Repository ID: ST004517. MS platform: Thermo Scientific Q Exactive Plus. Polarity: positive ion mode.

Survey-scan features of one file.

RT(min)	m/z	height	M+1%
0.25	88.076	2.0e6	-
0.29	118.086	2.7e6	-
0.36	88.076	2.1e6	-
0.49	118.086	2.7e6	-
0.63	110.008	1.5e6	-
0.64	142.589	1.1e6	-
0.64	178.108	5.3e5	-
0.64	292.643	4.0e5	-
0.65	129.020	3.7e6	-
0.65	146.030	3.6e6	12
0.65	169.046	3.6e6	13
0.65	111.009	3.5e6	-
0.65	152.036	3.3e6	-
0.65	83.015	3.3e6	-
0.65	99.531	3.3e6	-
0.65	228.614	3.1e6	19
0.65	95.044	2.9e6	-
0.65	265.015	2.5e6	-
0.65	83.039	2.5e6	-
0.65	94.545	1.8e6	-
0.65	223.989	1.6e6	-
0.65	143.997	1.6e6	-
0.65	92.541	1.6e6	-
0.65	86.993	1.6e6	-
0.65	198.603	1.5e6	-
0.65	103.050	1.2e6	-
0.65	167.013	1.1e6	-
0.65	118.035	1.1e6	-
0.65	94.547	1.1e6	-
0.65	147.071	8.9e5	-
0.65	141.051	8.7e5	-
0.65	195.621	7.5e5	-
0.65	103.123	7.4e5	-
0.65	211.593	6.8e5	-
0.65	105.003	6.1e5	-
0.65	81.521	5.6e5	-
0.65	169.960	5.4e5	-
0.65	200.973	5.3e5	-
0.65	84.038	5.2e5	-
0.65	149.597	4.6e5	-
0.65	251.160	4.0e5	-
0.67	151.950	2.4e6	16
0.67	190.979	2.0e6	-
0.67	112.087	1.9e6	-
0.67	86.096	1.8e6	-
0.67	192.976	1.1e6	-
0.67	167.963	9.9e5	-
0.67	142.097	9.7e5	-
0.67	92.043	8.1e5	-
0.67	194.975	8.0e5	-
0.67	105.963	7.3e5	-
0.67	95.060	7.0e5	-
0.67	98.014	6.6e5	-
0.67	107.960	4.2e5	-
0.68	204.134	3.6e6	-
0.68	218.150	3.2e6	-
0.68	234.145	2.1e6	-
0.68	223.598	1.8e6	-
0.68	275.171	1.7e6	-
0.68	261.156	1.4e6	-
0.68	109.578	1.1e6	-
0.68	258.145	9.2e5	-
0.68	221.108	9.1e5	-
0.68	138.089	9.1e5	-
0.68	117.576	8.3e5	-
0.68	189.597	8.0e5	-
0.68	102.571	7.8e5	-
0.68	247.097	7.6e5	-
0.68	138.066	6.1e5	-
0.68	174.597	5.9e5	-
0.68	204.585	5.5e5	-
0.68	161.092	5.4e5	-
0.68	131.129	5.2e5	-
0.68	396.197	5.1e5	-
0.68	196.605	4.7e5	-
0.68	428.195	4.5e5	-
0.68	181.600	4.2e5	-
0.69	159.113	3.5e6	-
0.69	129.576	3.5e6	-
0.69	291.155	3.5e6	-
0.69	227.107	3.2e6	-
0.69	97.028	3.2e6	-
0.69	129.102	2.9e6	-
0.69	194.079	2.7e6	-
0.69	115.039	2.5e6	-
0.69	232.140	2.4e6	-
0.69	276.155	2.1e6	-
0.69	175.089	2.0e6	-
0.69	115.086	2.0e6	-
0.69	405.161	2.0e6	-
0.69	213.098	1.9e6	-
0.69	218.102	1.9e6	-
0.69	351.176	1.9e6	-
0.69	195.603	1.8e6	-
0.69	243.109	1.7e6	-
0.69	113.107	1.6e6	-
0.69	85.084	1.6e6	-
0.69	212.103	1.6e6	-
0.69	98.096	1.5e6	-
0.69	138.581	1.5e6	-
0.69	273.144	1.5e6	-
0.69	85.028	1.4e6	-
0.69	123.580	1.4e6	-
0.69	185.074	1.4e6	-
0.69	142.086	1.4e6	-
0.69	293.170	1.4e6	-
0.69	105.068	1.4e6	-
0.69	170.584	1.3e6	-
0.69	376.182	1.2e6	-
0.69	128.070	1.2e6	-
0.69	236.113	1.1e6	-
0.69	155.086	1.1e6	-
0.69	248.160	1.0e6	-
0.69	186.082	9.6e5	-
0.69	424.203	9.2e5	-
0.69	193.089	9.1e5	-
0.69	203.600	8.5e5	-
0.69	182.097	8.2e5	-
0.69	84.044	7.9e5	-
0.69	633.270	7.9e5	-
0.69	161.128	7.9e5	-
0.69	99.512	7.7e5	-
0.69	298.187	7.5e5	-
0.69	194.595	7.4e5	-
0.69	210.602	7.2e5	-
0.69	246.156	7.0e5	-
0.69	126.091	7.0e5	-
0.69	189.123	6.8e5	-
0.69	262.151	6.7e5	-
0.69	167.092	6.7e5	-
0.69	349.172	6.3e5	-
0.69	174.100	6.3e5	-
0.69	260.197	5.0e5	-
0.69	301.150	4.9e5	-
0.69	112.076	4.7e5	-
0.69	408.208	4.2e5	-
0.71	121.068	2.2e6	-
0.71	493.200	2.2e6	-
0.71	123.594	2.0e6	-
0.71	227.114	1.6e6	-
0.71	160.084	1.6e6	-
0.71	114.060	1.1e6	-
0.71	170.092	8.8e5	-
0.71	90.062	8.3e5	-
0.71	241.129	8.1e5	-
0.71	211.589	6.5e5	-
0.71	143.579	6.5e5	-
0.71	284.136	5.7e5	-
0.71	210.608	5.5e5	-
0.71	257.124	5.0e5	-
0.71	168.077	4.4e5	-
0.72	211.141	1.7e6	-
0.73	341.143	2.1e6	-
0.73	194.032	7.6e5	-
0.73	197.101	7.3e5	-
0.73	185.115	5.9e5	-
0.73	193.131	5.4e5	-
0.74	284.121	1.3e6	-
0.74	364.120	8.9e5	-
0.74	379.230	6.0e5	-
0.76	106.086	3.5e6	-
0.76	108.571	3.2e6	-
0.76	131.573	2.7e6	-
0.76	867.236	2.6e6	-
0.76	271.103	2.4e6	-
0.76	239.139	2.3e6	-
0.76	275.116	2.3e6	-
0.76	348.127	1.8e6	-
0.76	122.574	1.8e6	-
0.76	703.226	1.7e6	-
0.76	143.573	1.0e6	-
0.76	241.031	6.1e5	-
0.77	305.134	3.6e6	-
0.77	276.155	3.4e6	-
0.77	326.144	3.0e6	-
0.77	91.058	3.0e6	-
0.77	259.140	2.7e6	-
0.77	88.039	2.7e6	-
0.77	244.165	2.6e6	-
0.77	541.173	2.5e6	-
0.77	337.171	2.5e6	-
0.77	204.097	2.1e6	-
0.77	305.109	1.9e6	-
0.77	116.034	1.7e6	-
0.77	277.139	1.6e6	-
0.77	317.145	1.5e6	-
0.77	336.140	1.5e6	-
0.77	557.147	1.0e6	-
0.77	261.119	8.5e5	-
0.77	481.213	8.1e5	-
0.77	189.087	8.0e5	-
0.77	400.145	5.7e5	-
0.78	270.118	3.6e6	-
0.78	218.624	3.6e6	-
0.78	272.124	3.0e6	-
0.78	308.134	2.8e6	-
0.78	248.113	2.6e6	-
0.78	296.097	2.6e6	-
0.78	118.061	2.4e6	-
0.78	278.098	2.3e6	-
0.78	416.213	2.2e6	-
0.78	434.224	2.2e6	-
0.78	85.048	2.0e6	-
0.78	564.213	2.0e6	-
0.78	335.119	1.9e6	-
0.78	115.086	1.9e6	-
0.78	332.145	1.9e6	-
0.78	231.601	1.8e6	-
0.78	234.108	1.8e6	-
0.78	268.102	1.8e6	-
0.78	594.223	1.8e6	-
0.78	442.148	1.8e6	-
0.78	145.061	1.7e6	-
0.78	695.234	1.7e6	-
0.78	207.097	1.7e6	-
0.78	533.181	1.6e6	-
0.78	857.286	1.6e6	-
0.78	86.060	1.6e6	-
0.78	242.113	1.6e6	-
0.78	376.146	1.5e6	-
0.78	274.187	1.5e6	-
0.78	295.113	1.4e6	-
0.78	547.197	1.4e6	-
0.78	756.275	1.4e6	-
0.78	293.084	1.4e6	-
0.78	87.044	1.4e6	-
0.78	1013.315	1.3e6	-
0.78	318.129	1.3e6	-
0.78	328.124	1.3e6	-
0.78	208.610	1.2e6	-
0.78	470.186	1.2e6	-
0.78	273.155	1.2e6	-
0.78	315.155	1.1e6	-
0.78	462.181	1.1e6	-
0.78	289.150	1.1e6	-
0.78	638.212	1.0e6	-
0.78	386.165	9.5e5	-
0.78	497.147	8.4e5	-
0.79	221.113	3.7e6	-
0.79	256.102	3.4e6	-
0.79	166.053	3.4e6	-
0.79	129.066	3.3e6	-
0.79	233.027	3.3e6	-
0.79	374.165	3.2e6	-
0.79	206.152	3.1e6	-
0.79	248.124	3.0e6	-
0.79	81.034	2.6e6	-
0.79	422.105	2.5e6	-
0.79	261.037	2.5e6	-
0.79	187.071	2.5e6	-
0.79	220.081	2.5e6	-
0.79	157.061	2.4e6	-
0.79	195.086	2.0e6	-
0.79	263.073	2.0e6	-
0.79	113.000	1.9e6	-
0.79	249.072	1.5e6	-
0.79	531.203	1.5e6	-
0.79	649.217	1.5e6	-
0.79	353.119	1.3e6	-
0.79	357.139	1.1e6	-
0.79	339.139	1.1e6	-
0.79	91.039	9.9e5	-
0.79	231.145	9.8e5	-
0.79	177.076	9.7e5	-
0.79	141.054	9.4e5	-
0.79	270.099	9.0e5	-
0.79	363.150	7.8e5	-
0.79	212.113	7.4e5	-
0.80	377.130	3.7e6	-
0.80	218.113	3.5e6	-
0.80	487.165	3.1e6	-
0.80	109.028	3.1e6	-
0.80	249.108	2.9e6	-
0.80	418.155	2.8e6	-
0.80	255.107	2.8e6	-
0.80	367.134	2.6e6	-
0.80	291.118	2.4e6	-
0.80	684.255	2.4e6	34
0.80	175.071	2.1e6	-
0.80	99.044	2.0e6	-
0.80	192.086	1.7e6	-
0.80	505.175	1.6e6	-
0.80	378.176	1.6e6	-
0.80	344.155	1.6e6	-
0.80	289.092	1.5e6	-
0.80	343.123	1.4e6	-
0.80	667.227	1.4e6	-
0.80	218.150	1.3e6	-
0.80	366.139	1.3e6	-
0.80	115.039	1.0e6	-
0.80	250.092	9.6e5	-
0.80	453.207	8.8e5	-
0.80	307.102	7.5e5	-
0.80	448.166	7.2e5	-
0.80	846.307	7.2e5	-
0.80	254.069	6.2e5	-
0.81	292.102	3.5e6	-
0.81	255.145	3.3e6	-
0.81	260.053	3.1e6	-
0.81	144.065	3.0e6	-
0.81	173.042	2.7e6	-
0.81	350.119	2.6e6	-
0.81	272.134	2.1e6	-
0.81	224.059	2.0e6	-
0.81	323.144	2.0e6	-
0.81	238.092	1.9e6	-
0.81	269.113	1.8e6	-
0.81	288.107	1.4e6	-
0.81	335.156	1.2e6	-
0.83	372.186	3.7e6	-
0.83	286.053	3.7e6	-
0.83	228.050	3.2e6	-
0.83	83.049	2.9e6	-
0.83	349.135	2.8e6	-
0.83	264.071	2.4e6	-
0.83	246.108	2.0e6	-
0.83	236.149	2.0e6	-
0.83	160.097	1.6e6	-
0.83	258.145	1.4e6	-
0.83	168.065	1.3e6	-
0.83	373.171	1.3e6	-
0.83	347.094	1.2e6	-
0.83	333.140	1.2e6	-
0.83	259.092	1.2e6	-
0.83	96.044	9.3e5	-
0.83	363.068	6.9e5	-
0.84	272.113	3.3e6	-
0.84	392.130	2.7e6	-
0.84	378.114	2.7e6	-
0.84	442.191	2.6e6	-
0.84	170.081	2.6e6	-
0.84	306.129	2.5e6	-
0.84	266.069	2.3e6	-
0.84	218.102	2.1e6	-
0.84	263.124	2.1e6	-
0.84	192.118	2.1e6	-
0.84	194.048	2.0e6	-
0.84	320.145	1.8e6	-
0.84	307.150	1.8e6	-
0.84	228.098	1.7e6	-
0.84	391.145	1.7e6	-
0.84	274.140	1.6e6	-
0.84	224.128	1.6e6	-
0.84	367.171	1.5e6	-
0.84	290.123	1.5e6	-
0.84	248.059	1.5e6	-
0.84	364.135	1.4e6	-
0.84	202.082	1.4e6	-
0.84	254.102	1.3e6	-
0.84	226.082	1.3e6	-
0.84	242.102	1.2e6	-
0.84	126.055	1.2e6	-
0.84	335.145	1.1e6	-
0.84	288.144	1.1e6	-
0.84	332.134	9.5e5	-
0.84	274.103	9.3e5	-
0.84	273.144	9.2e5	-
0.84	370.171	9.1e5	-
0.84	158.081	8.7e5	-
0.84	273.108	8.0e5	-
0.84	391.182	7.6e5	-
0.84	229.071	6.9e5	-
0.85	113.034	3.6e6	-
0.85	188.115	3.3e6	-
0.85	260.197	3.2e6	-
0.85	334.124	3.1e6	-
0.85	268.093	3.0e6	-
0.85	245.077	3.0e6	-
0.85	318.166	3.0e6	-
0.85	422.176	2.7e6	-
0.85	337.147	2.7e6	-
0.85	351.176	2.6e6	-
0.85	347.156	2.5e6	-
0.85	232.129	2.5e6	-
0.85	188.092	2.3e6	-
0.85	286.140	2.1e6	-
0.85	375.187	2.1e6	-
0.85	381.186	2.1e6	-
0.85	229.118	2.0e6	-
0.85	194.117	2.0e6	-
0.85	444.209	2.0e6	-
0.85	212.103	2.0e6	-
0.85	361.171	1.9e6	-
0.85	312.129	1.9e6	-
0.85	405.161	1.8e6	-
0.85	362.155	1.7e6	-
0.85	138.091	1.6e6	-
0.85	223.020	1.6e6	-
0.85	275.124	1.6e6	-
0.85	300.155	1.6e6	-
0.85	166.058	1.5e6	-
0.85	288.119	1.5e6	-
0.85	359.155	1.5e6	-
0.85	348.176	1.5e6	-
0.85	340.132	1.5e6	-
0.85	441.153	1.5e6	-
0.85	111.044	1.4e6	-
0.85	303.166	1.3e6	-
0.85	159.149	1.3e6	-
0.85	342.155	1.3e6	-
